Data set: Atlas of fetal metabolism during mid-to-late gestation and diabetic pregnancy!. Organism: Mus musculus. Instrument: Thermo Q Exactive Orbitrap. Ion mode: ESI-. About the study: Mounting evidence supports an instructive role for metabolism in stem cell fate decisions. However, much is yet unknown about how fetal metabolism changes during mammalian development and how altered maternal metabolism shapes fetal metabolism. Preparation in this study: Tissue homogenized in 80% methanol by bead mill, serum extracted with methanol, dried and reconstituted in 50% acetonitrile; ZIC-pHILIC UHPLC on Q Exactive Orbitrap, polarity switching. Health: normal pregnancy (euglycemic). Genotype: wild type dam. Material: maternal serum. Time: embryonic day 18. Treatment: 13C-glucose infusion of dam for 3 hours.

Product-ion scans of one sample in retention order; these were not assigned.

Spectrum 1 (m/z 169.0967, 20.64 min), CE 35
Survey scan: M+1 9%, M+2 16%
{"x": [169.0970, 142.1226, 141.1694, 125.0957, 102.9599, 94.9913, 71.0125, 68.0121],
 "rel": [999, 112, 90, 208, 84, 140, 99, 77]}

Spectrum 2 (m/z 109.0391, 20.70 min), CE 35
{"x": [103.4553, 99.3026, 97.3208, 91.2433, 89.8101, 86.7975, 79.9224, 69.1705, 63.8089, 57.4767, 52.4116, 51.9948, 51.8288],
 "rel": [634, 575, 712, 999, 602, 714, 580, 599, 541, 517, 528, 530, 500]}

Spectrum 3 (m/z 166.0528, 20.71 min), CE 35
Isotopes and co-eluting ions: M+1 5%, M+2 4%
{"x": [166.0527, 140.9763, 122.9658, 80.9635, 79.9557, 68.9942, 60.9916],
 "rel": [999, 33, 62, 40, 372, 137, 20]}

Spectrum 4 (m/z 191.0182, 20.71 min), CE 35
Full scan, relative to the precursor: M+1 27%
{"x": [168.9595, 164.9383, 129.0179, 112.0106, 111.0070, 94.9917, 87.0071, 85.0282, 73.0281, 57.0333],
 "rel": [183, 215, 91, 134, 999, 109, 498, 268, 73, 65]}

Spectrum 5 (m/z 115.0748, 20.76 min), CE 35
{"x": [115.0746, 112.9455, 97.9296, 87.0552, 74.9924, 71.0489, 71.0123, 68.9943, 56.9785],
 "rel": [806, 64, 68, 77, 273, 229, 999, 113, 51]}

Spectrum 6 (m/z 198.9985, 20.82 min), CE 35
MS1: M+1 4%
{"x": [172.9757, 154.9582, 146.9860, 132.9830, 128.9952, 78.9577, 68.9942, 58.9923],
 "rel": [58, 166, 165, 45, 999, 44, 215, 196]}

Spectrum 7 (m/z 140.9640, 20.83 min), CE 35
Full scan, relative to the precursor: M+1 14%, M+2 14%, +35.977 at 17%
{"x": [75.9928, 74.9922],
 "rel": [71, 999]}

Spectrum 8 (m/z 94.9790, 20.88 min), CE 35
{"x": [94.9790, 76.9684],
 "rel": [694, 999]}

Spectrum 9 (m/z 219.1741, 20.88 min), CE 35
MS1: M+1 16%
{"x": [219.1741, 78.9574],
 "rel": [999, 6]}

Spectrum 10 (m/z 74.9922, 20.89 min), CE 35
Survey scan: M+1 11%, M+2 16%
{"x": [74.9922, 73.0280, 72.9916, 69.9010, 60.4795, 56.2648],
 "rel": [999, 30, 30, 20, 16, 19]}

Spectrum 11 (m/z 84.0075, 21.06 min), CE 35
{"x": [76.0367, 63.3809],
 "rel": [999, 966]}

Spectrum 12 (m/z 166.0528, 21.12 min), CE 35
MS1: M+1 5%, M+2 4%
{"x": [166.0527, 140.9765, 122.9659, 80.9635, 79.9557, 68.9942, 60.9915],
 "rel": [999, 29, 64, 35, 382, 120, 20]}

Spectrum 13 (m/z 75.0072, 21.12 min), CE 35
{"x": [75.0071, 59.2146, 55.8563, 50.4015],
 "rel": [999, 41, 32, 34]}

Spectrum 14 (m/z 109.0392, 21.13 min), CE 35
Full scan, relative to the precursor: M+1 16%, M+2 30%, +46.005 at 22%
{"x": [100.8852, 99.8408, 75.1410, 72.8141, 59.6825, 55.4582],
 "rel": [894, 999, 912, 877, 830, 818]}

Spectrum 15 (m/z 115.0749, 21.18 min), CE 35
{"x": [115.0749, 87.0544, 75.9928, 74.9923, 71.0486, 71.0123, 68.9943],
 "rel": [977, 122, 80, 295, 317, 999, 181]}

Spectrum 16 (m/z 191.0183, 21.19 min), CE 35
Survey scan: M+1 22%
{"x": [168.9606, 164.9383, 150.9584, 111.0072, 94.9916, 90.9696, 87.0071, 85.0283, 74.9929],
 "rel": [135, 328, 133, 999, 118, 113, 622, 268, 70]}

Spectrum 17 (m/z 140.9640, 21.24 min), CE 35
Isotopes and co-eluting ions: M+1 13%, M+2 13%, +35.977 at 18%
{"x": [75.9931, 74.9922, 56.9943],
 "rel": [55, 999, 30]}

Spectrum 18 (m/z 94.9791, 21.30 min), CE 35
{"x": [94.9791, 76.9684],
 "rel": [720, 999]}

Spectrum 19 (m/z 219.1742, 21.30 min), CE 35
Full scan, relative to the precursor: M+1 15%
{"x": [219.2585, 219.2169, 219.2099, 219.1742, 219.1001, 219.0780],
 "rel": [13, 8, 7, 999, 5, 7]}

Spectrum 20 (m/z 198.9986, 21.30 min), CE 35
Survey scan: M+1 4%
{"x": [180.9551, 172.9757, 154.9581, 146.9860, 132.9831, 128.9952, 78.9575, 68.9941, 58.9924],
 "rel": [33, 36, 179, 140, 39, 999, 38, 240, 224]}

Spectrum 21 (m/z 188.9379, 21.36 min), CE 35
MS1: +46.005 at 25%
{"x": [188.9378, 171.1182, 148.9605, 123.0958, 114.9636, 74.9924, 73.9474, 59.9837, 56.9943],
 "rel": [999, 55, 306, 39, 143, 49, 34, 112, 607]}

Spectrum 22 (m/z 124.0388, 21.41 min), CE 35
{"x": [95.3050, 77.9072, 75.9154, 71.2700, 60.5647, 56.5058, 56.0879, 53.4991, 50.5069],
 "rel": [999, 944, 885, 870, 857, 819, 794, 998, 770]}

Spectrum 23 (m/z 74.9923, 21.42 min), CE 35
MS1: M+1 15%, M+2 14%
{"x": [74.9923, 73.0281, 57.0251, 52.0607],
 "rel": [999, 29, 16, 19]}

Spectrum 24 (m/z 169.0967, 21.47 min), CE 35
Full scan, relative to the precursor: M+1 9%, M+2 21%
{"x": [169.0969, 150.9382, 125.0957, 105.9249, 86.0503, 85.9373, 55.9968],
 "rel": [999, 110, 193, 114, 98, 116, 84]}

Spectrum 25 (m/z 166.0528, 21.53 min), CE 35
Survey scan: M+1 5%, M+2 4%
{"x": [166.0527, 140.9766, 122.9658, 80.9635, 79.9557, 68.9942, 60.9916],
 "rel": [999, 25, 46, 24, 336, 109, 12]}

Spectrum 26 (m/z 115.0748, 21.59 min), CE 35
{"x": [115.0749, 90.0777, 74.9922, 72.0151, 71.0487, 71.0122, 68.9941, 66.0554, 59.0124],
 "rel": [999, 71, 318, 84, 359, 977, 241, 69, 150]}

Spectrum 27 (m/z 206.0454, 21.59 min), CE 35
{"x": [188.9376, 166.0527, 140.9643, 79.9557, 74.9922, 56.9944],
 "rel": [102, 999, 57, 48, 155, 35]}

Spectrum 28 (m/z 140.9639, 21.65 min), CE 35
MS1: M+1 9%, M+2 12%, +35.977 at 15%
{"x": [140.9641, 75.9930, 74.9922],
 "rel": [36, 66, 999]}

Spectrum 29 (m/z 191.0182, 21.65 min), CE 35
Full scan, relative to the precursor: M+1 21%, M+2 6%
{"x": [186.9557, 168.9599, 164.9379, 111.0071, 108.9770, 94.9915, 90.9697, 87.0070, 85.0278, 73.0278, 57.0330],
 "rel": [80, 285, 231, 999, 79, 159, 113, 570, 252, 103, 79]}

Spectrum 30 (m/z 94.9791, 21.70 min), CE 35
{"x": [94.9790, 76.9684],
 "rel": [758, 999]}
